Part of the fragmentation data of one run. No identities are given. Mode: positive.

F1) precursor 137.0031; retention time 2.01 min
71.930:9 74.978:8 76.999:12 77.987:30 86.003:33 86.991:96 87.990:5 88.969:5 92.987:5 94.964:7 95.010:100 95.967:5 95.998:99 97.999:8 104.015:23 105.011:6 109.988:8 116.006:25 120.967:7 124.970:6 125.011:16

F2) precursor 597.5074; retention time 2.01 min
84.080:13 123.088:5 123.116:9 136.973:11 154.987:17 155.983:9 159.066:13 170.958:6 184.172:14 216.123:23 245.149:8 247.940:6 285.176:9 298.201:8 395.488:5 433.489:7 442.481:12 507.486:7 519.494:33 519.981:8 520.489:9 528.497:100 528.765:6 528.996:33 529.499:8 537.492:16 545.965:15 565.959:11

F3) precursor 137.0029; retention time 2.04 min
71.005:4 76.996:6 77.987:21 80.013:5 86.004:25 86.991:54 95.009:79 95.999:100 104.013:37 108.012:5 116.006:16 120.960:6 125.012:5

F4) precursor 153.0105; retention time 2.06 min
72.936:11 78.996:26 87.895:4 90.978:11 97.008:100 100.007:5 101.014:27 104.996:22 106.958:4 106.991:7 107.942:9 108.990:17 109.012:14 110.019:26 115.129:5 118.017:22 122.969:13 123.007:24 123.980:6 124.009:4 124.988:4 125.953:5 125.991:4 137.929:7 140.981:21 141.013:48 141.987:13

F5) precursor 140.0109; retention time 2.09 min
78.956:9 78.995:8 79.021:11 80.996:13 81.067:6 90.988:6 96.007:9 97.008:100 98.977:7 99.004:44 101.990:13 108.968:10 110.006:16 115.019:13 117.011:15 119.016:19 122.987:8 124.963:25 125.968:4 126.969:5

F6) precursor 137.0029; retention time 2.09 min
69.983:4 77.987:23 86.002:27 86.992:99 87.927:4 87.996:5 95.009:85 95.999:100 96.998:4 99.010:6 104.015:57 116.007:12 125.011:16

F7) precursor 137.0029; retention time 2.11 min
76.996:12 77.985:14 86.003:34 86.993:71 87.928:5 87.995:7 95.010:100 95.999:61 97.005:7 99.009:4 102.951:4 104.015:59 105.872:4 116.006:10 118.001:7 125.011:4

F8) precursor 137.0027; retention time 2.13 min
77.988:22 78.992:4 86.001:24 86.965:6 86.993:76 87.929:8 87.991:8 95.008:100 96.000:75 97.005:9 104.015:67 105.010:5 107.991:5 108.011:8 116.006:4 125.013:8

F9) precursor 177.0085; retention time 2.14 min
76.997:7 86.004:37 86.998:17 87.996:7 95.009:100 96.004:28 97.005:8 104.015:54 105.015:11 108.994:6 116.008:11 117.004:17 118.000:10 125.011:9 126.010:8 138.999:5 146.007:5 147.007:11

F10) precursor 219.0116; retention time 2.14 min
97.007:11 125.972:10 140.995:16 143.984:30 152.970:6 158.954:13 159.008:100 219.011:18

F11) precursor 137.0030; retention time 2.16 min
77.987:28 80.012:5 86.003:26 86.992:59 87.996:7 95.010:100 95.998:71 97.004:7 102.953:6 104.014:60 105.008:4 116.005:16 125.010:8

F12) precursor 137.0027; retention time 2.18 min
77.988:8 86.002:24 86.992:100 87.930:5 95.010:61 95.998:80 97.003:18 104.013:29 116.008:16 125.014:8

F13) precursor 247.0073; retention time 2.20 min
80.993:4 81.005:6 90.903:16 99.004:9 108.911:5 109.977:10 125.002:31 125.972:5 140.997:40 143.013:46 143.984:61 153.894:50 157.011:5 159.008:92 168.917:40 168.992:41 169.908:5 171.905:86 171.981:8 186.897:5 186.930:100 187.003:77 188.928:8 189.914:19 204.939:15

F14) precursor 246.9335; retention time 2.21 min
90.903:31 109.977:7 125.002:19 125.972:9 126.924:9 140.998:23 143.011:46 143.984:40 153.895:32 159.007:100 168.918:28 168.971:4 168.992:24 171.905:51 186.929:75 187.002:71 188.007:4 189.915:5

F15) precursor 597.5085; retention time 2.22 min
136.975:16 137.922:4 154.985:12 170.958:11 172.998:6 219.107:4 245.938:5 247.913:4 247.935:5 250.909:4 259.936:4 451.905:5 472.485:4 472.978:5 499.001:6 507.505:5 519.497:9 528.496:100 529.006:21 529.508:11 545.950:8 546.499:4 565.962:11

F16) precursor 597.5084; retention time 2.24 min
107.051:8 136.977:10 170.956:10 172.999:16 248.995:8 283.117:7 287.057:12 288.058:9 319.930:9 321.938:8 437.104:8 442.490:9 451.486:19 453.943:7 474.953:8 492.113:8 498.482:8 507.500:10 519.489:35 528.496:100 529.005:37 529.507:13 536.983:13 537.494:15 545.950:8 563.969:9 565.958:12 574.015:10

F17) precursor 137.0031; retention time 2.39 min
76.992:6 77.987:50 86.002:22 86.993:100 87.928:9 87.993:15 95.009:100 95.999:68 97.004:4 104.015:52 116.007:19 125.012:7

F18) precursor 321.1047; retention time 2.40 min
82.980:33 84.959:78 90.039:24 121.067:22 137.061:29 143.000:22 149.014:25 152.987:25 164.972:25 165.006:33 177.056:21 180.988:28 182.982:52 197.008:29 200.989:24 203.065:100 204.108:22 209.037:23 216.120:26 225.005:24 227.018:23 233.070:50 240.988:29 257.076:25 258.086:32 261.040:35 263.034:27 267.087:47

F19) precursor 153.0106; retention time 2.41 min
74.929:15 77.987:6 78.995:52 83.994:9 88.987:4 93.071:9 93.984:9 97.008:100 101.013:36 104.995:9 107.987:12 109.010:5 110.015:11 118.016:8 120.022:4 122.972:7 123.005:24 134.971:4 137.931:6 139.995:8 140.981:24 141.016:23 141.988:10 143.999:7 150.965:9

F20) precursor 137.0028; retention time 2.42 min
76.998:15 77.987:17 78.981:4 86.004:13 86.992:64 95.010:100 95.115:6 95.999:52 97.007:14 99.005:5 104.015:27 116.006:27 116.994:5 125.012:8

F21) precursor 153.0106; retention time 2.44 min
70.958:6 74.927:9 78.996:37 88.992:17 90.979:5 94.974:7 97.008:100 100.995:7 101.014:40 106.991:5 109.013:14 110.021:13 114.004:5 118.016:5 123.008:25 123.977:4 124.989:10 126.998:7 135.931:5 137.027:5 137.925:11 138.972:6 139.003:7 140.981:40 141.018:28 141.984:12 143.002:11 150.968:7

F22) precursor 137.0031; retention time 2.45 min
72.992:5 76.996:12 77.986:30 78.992:9 86.002:35 86.993:90 87.929:8 87.998:7 95.009:100 95.999:79 97.005:17 102.956:6 104.013:52 116.007:17 120.966:5 125.012:10

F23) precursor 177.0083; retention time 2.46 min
86.002:24 86.996:16 87.993:6 95.009:100 96.007:29 97.003:12 104.014:53 105.013:7 108.996:4 116.006:16 117.004:12 118.001:5 125.012:10 126.009:6 147.006:4

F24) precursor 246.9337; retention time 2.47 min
90.903:13 97.008:4 108.916:5 109.977:8 125.003:16 140.996:25 143.012:48 143.984:35 153.894:25 159.007:100 168.918:27 168.990:21 171.905:39 186.928:45 187.001:48 189.916:12 204.942:4

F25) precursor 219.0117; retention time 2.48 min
80.992:8 99.003:12 122.985:6 125.969:11 133.024:6 134.960:5 140.998:24 143.932:6 143.981:33 145.982:9 158.958:9 159.008:100 177.011:8 203.985:7 219.014:23

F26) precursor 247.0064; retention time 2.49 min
90.902:13 108.912:6 109.977:6 125.002:30 125.972:6 126.924:5 140.996:33 143.013:52 143.984:26 153.895:34 159.008:100 168.917:14 168.993:25 171.906:44 186.929:56 187.002:62 189.915:13

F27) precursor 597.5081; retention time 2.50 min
95.015:7 136.977:18 145.051:6 154.987:24 172.998:8 178.004:6 282.132:6 299.364:6 321.919:8 337.080:5 340.925:5 395.483:6 433.489:9 437.309:7 451.501:8 498.493:8 507.501:14 508.000:6 519.497:23 519.702:7 520.276:6 528.414:6 528.499:100 528.994:19 530.491:6 537.503:22 545.948:10 565.966:7

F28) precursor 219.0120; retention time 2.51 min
78.997:7 90.979:5 97.006:10 99.004:18 118.078:6 122.986:9 125.979:5 133.103:6 140.997:4 141.105:7 143.931:15 143.984:56 145.979:7 150.950:4 158.953:20 159.008:100 161.013:9 163.983:5 168.951:10 201.002:14 219.012:20

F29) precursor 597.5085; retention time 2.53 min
70.029:4 77.984:4 95.012:5 127.046:6 133.948:4 152.951:8 154.988:17 170.110:6 172.997:11 216.965:5 395.489:14 451.498:11 498.489:7 507.504:7 519.494:32 519.717:5 519.995:15 528.498:100 529.009:30 529.998:4 537.541:4 545.947:5 565.961:11

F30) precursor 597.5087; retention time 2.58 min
95.008:15 154.983:17 174.980:7 188.982:7 230.963:6 236.959:10 250.908:6 267.134:8 321.931:9 375.178:5 406.192:5 411.966:6 451.966:6 498.486:7 507.504:12 519.485:12 521.273:8 528.500:100 528.845:7 529.013:27 529.215:7 529.499:15 537.497:12 537.993:10 540.003:6 545.494:6 545.953:9 565.975:8

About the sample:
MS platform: Maxis II HD Bruker q-TOF
This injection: run type: standard
Title: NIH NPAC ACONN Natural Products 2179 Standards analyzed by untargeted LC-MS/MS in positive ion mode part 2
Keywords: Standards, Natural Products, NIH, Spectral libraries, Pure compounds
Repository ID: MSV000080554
